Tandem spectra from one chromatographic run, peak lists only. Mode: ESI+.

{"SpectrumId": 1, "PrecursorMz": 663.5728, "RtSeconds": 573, "ms2": {"369.3498": 100,"663.5642": 58,"295.2267": 32,"277.2155": 10,"495.2628": 9,"607.3798": 7,"551.3275": 6,"607.4069": 5,"161.1309": 4,"147.1168": 3,"257.2251": 3,"645.6326": 2,"135.1139": 2,"175.1501": 2}}

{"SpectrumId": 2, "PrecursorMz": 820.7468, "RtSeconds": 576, "ms2": {"803.7689": 100,"523.5239": 15,"100.1130": 11,"521.4349": 11,"818.0331": 10,"785.7614": 10,"743.6125": 9,"803.6666": 7,"184.0716": 7,"803.8243": 5,"523.5460": 5,"785.7944": 5,"522.5385": 5,"521.5079": 5}}

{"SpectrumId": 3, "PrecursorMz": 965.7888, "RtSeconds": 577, "ms2": {"429.3729": 100,"445.3634": 32,"771.6376": 24,"504.4438": 10,"948.7410": 8,"488.4252": 6,"430.3761": 5,"195.0384": 5,"770.6469": 3,"427.3597": 3,"644.4719": 3,"620.4803": 3,"217.0173": 3,"666.5139": 2}}

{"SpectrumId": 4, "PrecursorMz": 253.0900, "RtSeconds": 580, "ms2": {"195.0364": 100,"116.9685": 71,"59.0628": 42,"253.0891": 10,"134.9786": 6,"152.9879": 3,"114.9524": 3,"88.9375": 3,"193.0011": 1}}

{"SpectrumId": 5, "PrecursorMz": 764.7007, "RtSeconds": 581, "ms2": {"491.4076": 100,"467.4084": 72,"577.5188": 71,"465.3951": 62,"575.5005": 52,"493.4230": 37,"549.4846": 37,"519.4363": 36,"547.4705": 28,"521.4584": 27,"579.5309": 18,"523.4701": 9,"603.5378": 9,"495.4414": 8}}

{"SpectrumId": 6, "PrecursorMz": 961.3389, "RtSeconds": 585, "ms2": {"961.3324": 100,"649.5272": 53,"650.5370": 35,"457.3258": 33,"944.7549": 30,"944.7925": 30,"926.7485": 28,"517.3585": 25,"59.0622": 15,"944.6866": 11,"650.4779": 9,"649.4956": 9,"615.5060": 9,"445.3709": 8}}

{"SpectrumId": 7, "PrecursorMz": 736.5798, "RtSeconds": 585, "ms2": {"369.3537": 100,"701.5799": 10,"366.3340": 9,"243.2149": 5,"719.5392": 4,"203.1834": 4,"449.2896": 4,"135.1137": 4,"194.9964": 4,"229.1935": 3,"195.0328": 3,"179.0088": 3,"437.3546": 2,"184.0769": 2}}

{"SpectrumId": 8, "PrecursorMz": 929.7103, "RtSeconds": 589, "ms2": {"847.6805": 100,"929.7019": 86,"485.3610": 59,"468.3574": 20,"897.7328": 15,"467.3493": 10,"663.4188": 7,"771.6425": 5,"871.6872": 4,"818.5165": 4,"926.8179": 3,"59.0638": 3,"864.5822": 3,"894.6662": 3}}

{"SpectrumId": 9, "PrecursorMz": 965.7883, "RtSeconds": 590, "ms2": {"429.3720": 100,"965.7832": 58,"771.6454": 30,"445.3679": 13,"430.3795": 3,"217.0155": 3,"947.6995": 3,"487.4221": 2,"165.0900": 1,"446.3732": 1,"488.4417": 1}}

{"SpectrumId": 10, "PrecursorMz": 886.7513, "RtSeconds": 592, "ms2": {"886.7414": 100,"575.5004": 54,"577.5167": 42,"869.7191": 20,"873.6884": 5,"613.4821": 4,"599.4981": 2,"573.4917": 2,"853.7073": 2,"851.7117": 2,"601.5155": 2,"589.4838": 1,"587.4604": 1,"551.5077": 1}}

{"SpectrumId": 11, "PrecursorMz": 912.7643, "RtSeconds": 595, "ms2": {"912.7593": 100,"601.5157": 53,"603.5314": 34,"577.5144": 17,"895.7371": 14,"899.7094": 6,"613.4807": 3,"599.5033": 3,"625.5181": 2,"575.5061": 2,"615.4918": 2,"877.7209": 1,"339.2903": 1,"909.8434": 1}}

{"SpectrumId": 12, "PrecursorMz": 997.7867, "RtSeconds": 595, "ms2": {"429.3725": 100,"195.0358": 19,"445.3659": 8,"196.0400": 5,"295.1044": 2,"221.0838": 2,"915.6997": 2,"430.3834": 2,"165.0899": 2,"487.4278": 2,"503.4144": 2,"915.6601": 2,"980.3177": 1,"116.9685": 1}}

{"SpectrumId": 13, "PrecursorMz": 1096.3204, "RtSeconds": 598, "ms2": {"1096.3308": 100,"195.0359": 22,"901.7355": 13,"902.7158": 11,"279.0909": 7,"901.6793": 5,"849.6724": 5,"116.9688": 3,"1078.9227": 3,"59.0650": 3,"949.7153": 3,"923.7211": 3,"900.7057": 3,"850.6918": 3}}

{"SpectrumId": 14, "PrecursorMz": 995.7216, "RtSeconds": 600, "ms2": {"195.0356": 100,"650.5229": 33,"649.5176": 15,"648.5025": 10,"849.6938": 7,"116.9689": 6,"978.7816": 5,"647.5054": 5,"850.7007": 3,"698.5333": 3,"992.5786": 2,"674.5452": 2,"134.9781": 2,"674.5183": 2}}

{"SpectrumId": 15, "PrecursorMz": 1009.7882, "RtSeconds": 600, "ms2": {"1009.7924": 100,"851.6958": 8,"949.6898": 5,"949.7300": 5,"927.7290": 4,"195.0376": 4,"59.0624": 4,"965.7186": 3,"965.6826": 3,"905.6683": 3,"924.7346": 3,"851.6644": 3,"849.6922": 2,"850.6953": 2}}

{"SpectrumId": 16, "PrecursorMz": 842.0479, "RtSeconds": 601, "ms2": {"743.0165": 100,"827.6920": 70,"806.7371": 56,"742.9702": 53,"743.0273": 51,"454.0959": 47,"825.7178": 42,"603.5374": 36,"335.2588": 36,"543.4354": 34,"743.0471": 33,"563.3823": 23,"575.5080": 12}}

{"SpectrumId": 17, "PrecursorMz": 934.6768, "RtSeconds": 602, "ms2": {"934.6725": 100,"849.6929": 78,"876.7134": 37,"589.5074": 10,"852.7058": 9,"588.5049": 8,"917.7533": 5,"916.8322": 4,"588.4828": 4,"587.4824": 4,"890.6775": 4,"587.5209": 4,"639.4846": 3,"638.5142": 3}}

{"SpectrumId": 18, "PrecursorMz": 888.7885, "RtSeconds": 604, "ms2": {"577.5191": 100,"871.7358": 21,"575.5022": 7,"601.5159": 5,"615.4969": 5,"579.5344": 3,"589.4750": 3,"603.5369": 2,"853.7283": 2,"870.8452": 1,"871.8422": 1,"573.4889": 1,"59.0628": 1,"575.6775": 1}}

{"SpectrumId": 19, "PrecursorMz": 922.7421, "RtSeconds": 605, "ms2": {"602.5220": 100,"603.5253": 98,"905.7471": 95,"601.5126": 68,"625.5079": 49,"623.4944": 47,"624.5026": 39,"600.5067": 38,"622.4886": 33,"576.5058": 31,"577.5071": 29,"575.4998": 19,"599.5010": 16,"627.5259": 14}}

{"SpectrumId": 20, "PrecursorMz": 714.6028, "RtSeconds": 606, "ms2": {"369.3521": 100,"714.5995": 42,"367.3385": 10,"385.3501": 7,"161.1326": 3,"243.2110": 3,"147.1188": 2,"259.2427": 2,"135.1173": 2,"175.1461": 2,"287.2714": 2,"233.2288": 2,"257.2290": 2,"273.2601": 1}}

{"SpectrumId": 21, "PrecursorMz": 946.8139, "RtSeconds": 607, "ms2": {"601.5192": 100,"599.5011": 81,"649.5178": 74,"929.7529": 71,"647.5023": 45,"625.5189": 33,"651.5303": 28,"627.5352": 25,"623.5024": 10,"673.5223": 8,"337.2745": 7,"339.2912": 6,"573.4833": 5,"311.2366": 5}}

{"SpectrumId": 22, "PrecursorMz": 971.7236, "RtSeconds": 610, "ms2": {"195.0356": 100,"626.5214": 89,"625.5197": 52,"650.5278": 40,"954.7705": 34,"649.5228": 19,"624.5102": 18,"889.7156": 17,"652.5372": 17,"672.5060": 13,"698.5203": 12,"339.2889": 11,"671.5028": 9,"340.2960": 8}}

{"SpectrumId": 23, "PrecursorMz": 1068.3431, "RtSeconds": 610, "ms2": {"1068.3531": 100,"369.1218": 11,"295.1057": 11,"221.0840": 10,"281.0495": 5,"1051.3293": 4,"207.0368": 3,"1064.9241": 3,"237.0851": 2,"851.7238": 2,"221.1032": 2,"978.7209": 2,"852.6788": 2,"355.0700": 1}}

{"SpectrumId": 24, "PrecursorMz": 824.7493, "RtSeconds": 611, "ms2": {"824.7502": 100,"523.4676": 14,"525.4738": 12,"549.4805": 12,"550.4810": 12,"524.4653": 10,"578.5125": 10,"551.4934": 10,"577.5134": 8,"526.4816": 8,"575.4987": 8,"547.4728": 8,"579.5209": 8,"521.4563": 7}}

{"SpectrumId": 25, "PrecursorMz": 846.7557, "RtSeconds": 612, "ms2": {"601.5140": 100,"549.4835": 92,"547.4679": 87,"575.4987": 71,"573.4833": 71,"846.7468": 55,"829.7238": 48,"263.2372": 15,"603.5278": 14,"811.7154": 11,"844.0385": 9,"265.2529": 6,"551.0220": 6,"577.5128": 5}}

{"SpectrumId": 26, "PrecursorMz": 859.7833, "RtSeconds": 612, "ms2": {"602.5186": 100,"562.4904": 77,"842.7209": 51,"560.4746": 47,"600.5084": 46,"561.4877": 41,"601.5139": 41,"564.5049": 34,"841.8194": 29,"559.4702": 24,"599.5035": 18,"563.5041": 17,"586.4879": 16,"574.4916": 14}}

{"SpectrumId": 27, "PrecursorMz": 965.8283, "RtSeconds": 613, "ms2": {"429.3722": 100,"488.4331": 48,"430.3796": 45,"445.3699": 21,"59.0628": 17,"503.4233": 7,"504.4312": 6,"487.4244": 3,"902.7404": 2,"880.7430": 2,"446.3666": 1,"165.0914": 1,"902.7123": 1}}

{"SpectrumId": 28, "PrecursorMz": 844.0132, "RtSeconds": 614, "ms2": {"826.6945": 100,"826.7902": 93,"549.4773": 82,"547.4639": 81,"546.5776": 79,"546.4692": 65,"546.5481": 65,"545.4519": 54,"826.8365": 53,"786.5860": 52,"184.0747": 47,"548.4744": 43,"826.7573": 40,"599.5065": 34}}

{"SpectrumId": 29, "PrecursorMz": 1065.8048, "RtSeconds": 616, "ms2": {"237.0838": 100,"903.7350": 50,"1005.7349": 32,"928.7623": 21,"195.0348": 21,"1047.9299": 20,"877.7101": 19,"184.0744": 18,"928.7238": 17,"1005.6886": 14,"1006.7162": 13,"877.7583": 13,"783.6599": 11,"878.7438": 8}}

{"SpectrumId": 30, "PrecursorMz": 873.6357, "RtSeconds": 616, "ms2": {"576.5027": 100,"856.7432": 97,"600.5040": 95,"575.4992": 90,"599.5005": 76,"574.4888": 61,"602.5196": 50,"573.4862": 48,"578.5198": 45,"577.5169": 34,"601.5195": 32,"838.7356": 20,"263.2372": 12,"870.9752": 9}}

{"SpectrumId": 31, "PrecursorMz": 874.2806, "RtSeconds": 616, "ms2": {"576.5050": 100,"600.5060": 80,"575.5014": 60,"599.5031": 36,"856.7467": 34,"577.5110": 33,"574.4912": 32,"601.5126": 26,"578.5219": 20,"602.5212": 19,"573.4883": 16,"857.7503": 15,"838.7336": 5,"603.5260": 5}}

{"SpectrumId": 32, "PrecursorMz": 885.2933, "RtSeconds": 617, "ms2": {"885.2955": 100,"866.8348": 47,"580.8276": 44,"612.8846": 33,"867.8348": 30,"576.5048": 28,"600.5089": 23,"575.5036": 22,"599.5051": 21,"563.5029": 20,"581.8338": 18,"613.8938": 15,"564.5052": 15,"601.5085": 13}}

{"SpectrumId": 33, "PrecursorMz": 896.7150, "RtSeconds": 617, "ms2": {"577.5189": 100,"551.5040": 75,"623.5033": 69,"575.5043": 48,"879.7430": 45,"597.4858": 31,"599.5022": 24,"549.4854": 14,"313.2741": 13,"285.2223": 9,"339.2899": 7,"601.5179": 6,"267.2121": 5,"893.8930": 4}}

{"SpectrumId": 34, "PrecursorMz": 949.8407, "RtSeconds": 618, "ms2": {"932.7758": 100,"602.5218": 87,"652.5376": 69,"650.5209": 67,"601.5202": 48,"649.5120": 31,"651.5324": 29,"676.5377": 19,"628.5394": 17,"576.5084": 15,"626.5204": 13,"630.5519": 10,"313.2542": 10,"575.5060": 10}}

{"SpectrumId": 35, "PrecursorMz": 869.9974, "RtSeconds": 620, "ms2": {"572.5759": 100,"601.5194": 87,"563.5021": 87,"561.4854": 77,"575.5049": 49,"587.4984": 42,"852.8067": 29,"573.4888": 26,"589.5328": 20,"615.5356": 18,"250.2504": 17,"852.7045": 16,"574.6046": 14,"603.5344": 13}}

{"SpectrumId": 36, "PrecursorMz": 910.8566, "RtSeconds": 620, "ms2": {"892.8463": 100,"577.5179": 97,"589.5189": 89,"893.7598": 78,"611.5026": 64,"637.5158": 59,"591.5334": 43,"623.5016": 31,"563.5004": 26,"613.5160": 24,"612.6075": 20,"630.6154": 15,"625.5183": 14,"651.5347": 13}}

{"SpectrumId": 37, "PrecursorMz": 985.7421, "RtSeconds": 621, "ms2": {"903.7382": 100,"985.7297": 54,"927.7448": 10,"827.7062": 10,"603.5341": 4,"601.5150": 2,"649.5289": 2,"823.7550": 1,"878.7330": 1}}

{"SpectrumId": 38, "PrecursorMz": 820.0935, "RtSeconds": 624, "ms2": {"802.8143": 100,"523.4770": 89,"521.4598": 62,"495.4399": 54,"551.4883": 49,"520.5477": 28,"548.4791": 26,"520.5380": 25,"549.4876": 21,"522.4451": 20,"523.5095": 15,"521.4771": 15,"520.4592": 15,"802.7745": 12}}

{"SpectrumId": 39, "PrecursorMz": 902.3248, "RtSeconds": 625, "ms2": {"602.5233": 100,"603.5283": 52,"604.5405": 49,"601.5193": 46,"605.5453": 15,"902.3265": 14,"597.8641": 10,"884.7640": 9,"613.8921": 6,"885.7769": 6,"579.5275": 6,"580.5314": 3,"576.5093": 3,"884.8034": 3}}

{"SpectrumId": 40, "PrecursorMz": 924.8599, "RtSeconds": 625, "ms2": {"625.5180": 100,"603.5341": 83,"651.5337": 82,"577.5178": 82,"907.7733": 75,"313.2565": 20,"627.5356": 16,"339.2907": 14,"601.5190": 13,"575.5023": 11,"287.2378": 8,"623.5020": 7,"921.8346": 7,"889.7609": 7}}

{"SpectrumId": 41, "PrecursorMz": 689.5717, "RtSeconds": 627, "ms2": {"370.3553": 100,"369.3518": 80,"161.1324": 4,"147.1170": 3,"672.5770": 3,"243.2117": 2,"175.1475": 2,"135.1168": 2,"259.2425": 1,"233.2263": 1,"257.2274": 1,"287.2745": 1,"215.1794": 1,"149.1316": 1}}

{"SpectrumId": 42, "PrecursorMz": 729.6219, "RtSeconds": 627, "ms2": {"729.6154": 100,"59.0624": 31,"184.0778": 8,"195.0410": 3}}

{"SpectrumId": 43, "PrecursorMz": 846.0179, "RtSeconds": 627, "ms2": {"546.5656": 100,"546.5507": 81,"548.4793": 79,"828.8009": 67,"547.4617": 61,"252.2650": 56,"549.4885": 55,"828.8327": 34,"184.0731": 32,"548.4580": 30,"601.5072": 25,"548.5610": 24,"546.4692": 24,"546.6101": 24}}

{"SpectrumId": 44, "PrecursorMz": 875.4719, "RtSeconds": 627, "ms2": {"601.5157": 100,"575.5003": 96,"577.5153": 90,"602.5193": 82,"576.5036": 75,"578.5185": 68,"858.7608": 34,"604.5352": 18,"603.5350": 14,"263.2377": 9,"857.7591": 7,"840.7504": 6,"872.9802": 5,"265.2533": 5}}

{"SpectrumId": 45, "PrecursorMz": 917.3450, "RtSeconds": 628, "ms2": {"612.8839": 100,"613.8907": 80,"917.3426": 76,"611.8801": 25,"614.8977": 17,"610.9045": 5,"914.4036": 4,"615.8929": 2}}

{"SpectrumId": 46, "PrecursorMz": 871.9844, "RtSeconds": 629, "ms2": {"572.5756": 100,"575.4988": 48,"854.7427": 43,"598.5020": 41,"574.5844": 40,"576.5082": 33,"855.7340": 30,"573.5010": 27,"854.8188": 24,"574.5083": 21,"599.5182": 19,"573.4803": 18,"601.5129": 17,"592.5883": 17}}

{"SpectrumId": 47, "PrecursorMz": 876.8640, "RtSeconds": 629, "ms2": {"603.5251": 100,"577.5109": 99,"602.5222": 94,"576.5066": 87,"578.5214": 87,"579.5245": 86,"575.5042": 40,"859.7679": 39,"601.5199": 37,"605.5427": 13,"604.5392": 11,"841.7568": 7,"873.9860": 7,"263.2391": 5}}

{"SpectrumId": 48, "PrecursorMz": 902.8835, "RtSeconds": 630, "ms2": {"603.5256": 100,"602.5217": 91,"605.5407": 71,"604.5375": 71,"885.7811": 56,"601.5166": 56,"600.5082": 19,"629.5439": 12,"628.5392": 9,"867.7742": 9,"899.9132": 7,"577.5157": 6,"599.5037": 6,"579.5244": 5}}

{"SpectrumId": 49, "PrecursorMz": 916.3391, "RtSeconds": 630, "ms2": {"916.3370": 100,"611.8786": 98,"612.8853": 93,"613.8923": 51,"610.8747": 17,"614.8943": 7,"913.3963": 4,"609.8985": 3,"59.0631": 2}}

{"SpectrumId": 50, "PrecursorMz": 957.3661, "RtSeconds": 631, "ms2": {"957.3676": 100,"59.0630": 8,"100.1129": 6,"955.7614": 1,"939.8362": 1,"954.3253": 1,"101.1165": 1}}

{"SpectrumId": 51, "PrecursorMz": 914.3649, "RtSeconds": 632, "ms2": {"610.8724": 100,"609.8671": 93,"611.8787": 75,"612.8843": 48,"613.8887": 17,"895.8653": 10,"608.8586": 10,"615.5361": 9,"617.5493": 7,"896.8736": 6,"601.5234": 5,"592.5374": 4,"627.5273": 3,"614.8951": 2}}

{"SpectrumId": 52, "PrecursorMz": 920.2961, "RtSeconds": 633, "ms2": {"615.8955": 100,"614.8932": 81,"613.8870": 32,"616.8983": 4,"612.8787": 2,"610.8833": 2,"917.4188": 2}}

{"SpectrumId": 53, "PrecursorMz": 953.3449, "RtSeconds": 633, "ms2": {"936.8008": 100,"653.5457": 98,"935.7991": 78,"654.5529": 77,"604.5367": 69,"606.5469": 58,"953.3407": 50,"656.5696": 49,"605.5434": 47,"607.5538": 38,"655.5614": 38,"601.5178": 27,"603.5497": 26,"627.5433": 24}}

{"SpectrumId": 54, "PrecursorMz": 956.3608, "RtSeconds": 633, "ms2": {"956.3552": 100,"100.1144": 8,"59.0631": 8,"939.7998": 6,"673.4979": 5,"651.5378": 5,"671.5013": 5}}

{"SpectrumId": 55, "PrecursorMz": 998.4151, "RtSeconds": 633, "ms2": {"998.4142": 100,"956.7988": 8,"88.0775": 4,"100.1142": 4,"956.7131": 4,"649.5391": 4,"956.7534": 3,"628.5226": 2,"804.5554": 1}}

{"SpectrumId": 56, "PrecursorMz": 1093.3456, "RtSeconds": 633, "ms2": {"195.0362": 100,"1093.3365": 79,"931.7739": 34,"997.8085": 22,"237.0799": 15,"1028.8094": 11,"1057.8988": 10,"998.7935": 10,"505.2597": 9,"1027.8481": 9,"998.8426": 8,"1028.8342": 7,"1058.8469": 6,"116.9692": 6}}

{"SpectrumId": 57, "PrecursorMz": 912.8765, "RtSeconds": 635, "ms2": {"632.6304": 100,"894.8604": 54,"591.5328": 47,"630.6165": 28,"895.7736": 24,"615.5319": 21,"613.5153": 18,"264.2686": 18,"599.4997": 15,"614.6189": 14,"625.5198": 14,"593.5427": 8,"565.5137": 8,"830.7282": 7}}

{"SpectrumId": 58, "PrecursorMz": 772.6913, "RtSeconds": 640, "ms2": {"772.6962": 100,"100.1127": 38,"343.1912": 17,"344.2017": 10,"369.3586": 8,"370.3552": 5,"184.0725": 4,"755.5535": 2,"55.0580": 2,"161.1356": 2,"361.2051": 2,"755.5970": 2,"83.0867": 1,"184.0920": 1}}

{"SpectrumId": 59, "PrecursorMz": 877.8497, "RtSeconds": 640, "ms2": {"578.5203": 100,"604.5365": 86,"577.5168": 82,"603.5327": 65,"576.5081": 24,"580.5355": 20,"860.7794": 18,"575.5046": 14,"579.5340": 14,"265.2537": 7,"874.9937": 6,"606.5500": 6,"580.0987": 5,"266.2573": 3}}

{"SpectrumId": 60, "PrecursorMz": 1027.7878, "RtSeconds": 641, "ms2": {"1027.7806": 100,"195.0365": 85,"967.7964": 6,"869.7460": 6,"907.7668": 4,"116.9687": 4,"967.7562": 4,"1009.9979": 3,"1010.7354": 3,"603.5472": 3,"884.7789": 3,"882.7546": 2,"967.8397": 2,"882.7799": 2}}

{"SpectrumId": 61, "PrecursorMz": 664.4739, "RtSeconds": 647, "ms2": {"369.3542": 100,"664.4655": 59,"367.3340": 17,"629.5352": 16,"647.5761": 12,"552.3353": 12,"608.3948": 10,"647.4343": 9,"495.2668": 8,"259.2386": 6,"147.1182": 5,"215.1750": 4,"647.5357": 4,"161.1317": 4}}

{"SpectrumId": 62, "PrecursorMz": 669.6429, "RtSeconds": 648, "ms2": {"371.3587": 100,"370.3551": 80,"372.3622": 45,"369.3508": 25,"162.1361": 3,"161.1317": 2,"148.1196": 2,"147.1176": 2,"244.2152": 2,"149.1322": 2,"259.2421": 1,"135.1159": 1,"288.2794": 1,"136.1206": 1}}

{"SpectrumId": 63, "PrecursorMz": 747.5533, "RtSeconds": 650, "ms2": {"747.5640": 100,"369.3535": 33,"319.1937": 20,"379.2214": 6,"337.2071": 4,"287.2735": 4,"147.1155": 3,"243.2091": 2,"175.1494": 1,"161.1311": 1,"233.2264": 1,"189.1633": 1,"133.0976": 1,"379.2044": 1}}

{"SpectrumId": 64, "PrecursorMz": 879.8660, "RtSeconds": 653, "ms2": {"606.5523": 100,"578.5211": 94,"580.5359": 90,"577.5181": 63,"605.5490": 62,"579.5331": 61,"862.7914": 6,"876.9904": 5,"552.5042": 4,"265.2530": 2,"551.5032": 2,"608.5659": 2,"239.2364": 2,"604.6143": 1}}

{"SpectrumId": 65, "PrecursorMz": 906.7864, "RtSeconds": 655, "ms2": {"607.5584": 100,"605.5441": 75,"606.5533": 74,"604.5373": 52,"577.5196": 32,"633.5791": 30,"603.5336": 16,"609.5711": 8,"608.5648": 8,"632.5660": 7,"889.8138": 7,"579.5255": 5,"578.5218": 5,"903.9301": 3}}

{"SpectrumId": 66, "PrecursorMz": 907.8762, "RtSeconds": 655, "ms2": {"608.5648": 100,"607.5571": 95,"606.5490": 80,"605.5416": 65,"578.5213": 60,"634.5830": 53,"577.5145": 32,"604.5377": 29,"633.5793": 25,"609.5704": 8,"890.8138": 7,"610.5764": 6,"603.5322": 6,"579.5200": 5}}

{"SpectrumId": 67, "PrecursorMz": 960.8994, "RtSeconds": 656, "ms2": {"737.6381": 100,"943.8066": 64,"673.5195": 25,"631.5623": 15,"645.5239": 14,"603.5357": 12,"925.7812": 11,"633.5809": 9,"415.3619": 7,"601.5282": 6,"441.3767": 6,"629.5544": 6,"687.6125": 4,"605.5526": 4}}

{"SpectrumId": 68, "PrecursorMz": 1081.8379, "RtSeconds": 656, "ms2": {"1081.8368": 100,"195.0353": 74,"116.9697": 3,"369.3544": 3,"370.3620": 2,"1021.9282": 2,"1064.0092": 1,"1021.8369": 1,"152.9889": 1,"1028.8634": 1,"1021.9836": 1,"1004.7734": 1,"986.7901": 1,"134.9826": 1}}

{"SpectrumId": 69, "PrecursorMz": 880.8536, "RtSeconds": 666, "ms2": {"579.5341": 100,"607.5653": 66,"551.5008": 10,"635.5974": 5,"523.4722": 2,"495.4406": 2,"877.9985": 1,"621.5809": 1,"663.6317": 1}}

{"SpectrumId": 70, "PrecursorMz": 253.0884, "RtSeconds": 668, "ms2": {"195.0365": 100,"116.9688": 81,"59.0631": 46,"253.0883": 12,"134.9798": 7,"88.9378": 3,"114.9538": 3,"152.9892": 3,"193.0034": 2,"150.9564": 1}}

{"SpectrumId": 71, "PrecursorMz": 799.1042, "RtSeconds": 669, "ms2": {"411.0474": 100,"217.0178": 65,"605.0722": 32,"799.1013": 17,"587.0640": 6,"393.0353": 3}}

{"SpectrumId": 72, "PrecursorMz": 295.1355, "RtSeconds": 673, "ms2": {"195.0363": 100,"237.0834": 100,"116.9683": 57,"134.9794": 7,"295.1354": 4,"196.0382": 3,"152.9894": 2,"114.9525": 2,"59.0624": 1}}

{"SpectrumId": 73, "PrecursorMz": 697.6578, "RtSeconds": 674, "ms2": {"697.6614": 100,"398.3869": 87,"397.3801": 59,"582.5549": 44,"59.0626": 29,"580.5632": 8,"580.5284": 6,"175.1458": 5,"680.5369": 4,"638.1637": 4,"448.9814": 4,"244.2094": 3,"577.5254": 3,"289.2816": 3}}

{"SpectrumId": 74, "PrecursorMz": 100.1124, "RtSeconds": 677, "ms2": {"55.0570": 100,"83.0875": 68,"100.1144": 53,"53.0401": 4,"59.0628": 1,"55.0818": 1}}

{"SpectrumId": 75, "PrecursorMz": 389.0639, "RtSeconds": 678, "ms2": {"195.0362": 100,"116.9681": 29,"371.0541": 20,"389.0635": 6,"134.9782": 5,"152.9889": 2,"329.0081": 2}}

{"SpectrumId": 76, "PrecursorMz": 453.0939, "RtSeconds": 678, "ms2": {"259.0652": 100,"453.0972": 35,"217.0183": 33,"393.0016": 2,"195.0395": 1,"259.1563": 1,"393.0625": 1}}

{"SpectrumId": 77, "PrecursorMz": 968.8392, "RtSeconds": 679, "ms2": {"671.6287": 100,"669.6157": 47,"951.8720": 34,"599.5109": 5,"601.5132": 5,"669.5559": 4,"603.5294": 4,"575.5002": 3,"951.8126": 3,"599.4872": 2,"673.6246": 2,"623.5668": 2,"601.4856": 2,"669.4483": 1}}

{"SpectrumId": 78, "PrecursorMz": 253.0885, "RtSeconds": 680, "ms2": {"195.0362": 100,"116.9684": 76,"59.0631": 46,"253.0890": 10,"134.9789": 7,"152.9900": 3,"88.9380": 3,"114.9533": 3,"193.0071": 2,"150.9560": 1}}

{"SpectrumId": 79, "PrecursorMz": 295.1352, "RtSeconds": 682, "ms2": {"195.0361": 100,"237.0839": 93,"116.9683": 58,"134.9782": 7,"295.1377": 4,"152.9890": 3,"196.0385": 3,"114.9507": 1,"59.0631": 1}}

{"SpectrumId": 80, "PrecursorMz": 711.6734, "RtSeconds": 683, "ms2": {"711.6716": 100,"59.0629": 43,"653.3986": 7,"651.3835": 7,"578.5263": 5,"694.6772": 3,"89.0724": 2,"591.5697": 2,"473.3236": 1}}

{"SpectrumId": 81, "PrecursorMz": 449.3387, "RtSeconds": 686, "ms2": {"59.0625": 100,"195.0321": 36,"197.0396": 21,"255.0957": 14,"217.0144": 9,"404.9780": 9,"283.1455": 8,"292.9974": 8,"116.9691": 8,"368.3303": 7,"238.9987": 7,"284.9138": 6,"255.1167": 5,"196.0443": 5}}

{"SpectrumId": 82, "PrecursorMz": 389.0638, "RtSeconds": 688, "ms2": {"195.0362": 100,"116.9682": 28,"371.0540": 20,"389.0649": 7,"134.9784": 4,"152.9896": 2,"329.0086": 2}}

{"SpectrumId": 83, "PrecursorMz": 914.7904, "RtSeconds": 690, "ms2": {"914.7968": 100,"486.4310": 17,"165.0908": 11,"429.3714": 7,"810.8985": 1}}

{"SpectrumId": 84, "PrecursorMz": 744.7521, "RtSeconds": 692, "ms2": {"744.7556": 100,"727.7334": 61,"447.4907": 34,"727.5084": 13,"184.0740": 11,"603.5424": 8,"685.0177": 6,"727.5645": 6,"464.5195": 5,"686.4287": 5,"125.1339": 5,"629.5325": 5,"503.4763": 4,"684.9391": 4}}

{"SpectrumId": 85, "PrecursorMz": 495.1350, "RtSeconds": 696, "ms2": {"259.0641": 100,"413.2717": 23,"217.0211": 12,"301.0769": 11,"239.0034": 10,"374.9559": 8,"435.0237": 8,"434.9519": 5,"301.1476": 5,"128.9506": 4,"259.1608": 4,"434.9298": 4,"195.0325": 4,"374.9319": 4}}

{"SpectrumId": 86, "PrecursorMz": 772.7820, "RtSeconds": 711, "ms2": {"772.7899": 100,"755.7640": 87,"475.5232": 42,"184.0739": 7,"492.5521": 6,"571.6121": 4,"279.2314": 4,"298.2740": 4,"97.1033": 3,"643.6434": 3,"111.1155": 3,"125.1340": 2,"439.3360": 2,"153.1654": 2}}

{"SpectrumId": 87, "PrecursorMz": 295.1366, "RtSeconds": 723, "ms2": {"195.0362": 100,"237.0838": 99,"116.9683": 57,"134.9785": 7,"196.0399": 4,"295.1367": 4,"152.9891": 3,"114.9526": 1,"59.0629": 1,"88.9376": 1}}

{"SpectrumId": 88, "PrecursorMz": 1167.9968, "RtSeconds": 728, "ms2": {"429.3726": 100,"1167.9941": 91,"445.3665": 39,"503.4196": 5,"430.3820": 3,"1109.9408": 2,"721.6195": 1,"369.3506": 1,"487.4272": 1,"165.0900": 1,"427.3589": 1,"488.4342": 1,"485.4087": 1}}

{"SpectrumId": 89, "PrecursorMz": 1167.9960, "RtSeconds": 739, "ms2": {"429.3722": 100,"1167.9963": 74,"445.3657": 32,"503.4199": 4,"430.3813": 2,"1109.9459": 1,"721.6235": 1,"165.0907": 1}}

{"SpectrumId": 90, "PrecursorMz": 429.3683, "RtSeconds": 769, "ms2": {"429.3724": 100,"371.0557": 64,"195.0360": 31,"383.3325": 28,"165.0907": 22,"329.0101": 11,"116.9682": 8,"235.0682": 7,"310.9933": 4,"268.9512": 4,"59.0633": 4,"371.1588": 4,"163.1107": 3,"191.1063": 3}}

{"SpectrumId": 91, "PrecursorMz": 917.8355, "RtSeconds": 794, "ms2": {"917.8289": 100,"59.0626": 5,"835.6639": 2,"613.8783": 1,"832.5892": 1,"195.0336": 1,"776.6058": 1,"822.4476": 1,"813.9256": 1}}

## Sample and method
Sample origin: Homo sapiens
Time: about 3 weeks, before tenth ECT
Clinical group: treatment-resistant depression
Material: blood plasma
Method: QTOF positive mode
Treatment: electroconvulsive therapy
Dataset: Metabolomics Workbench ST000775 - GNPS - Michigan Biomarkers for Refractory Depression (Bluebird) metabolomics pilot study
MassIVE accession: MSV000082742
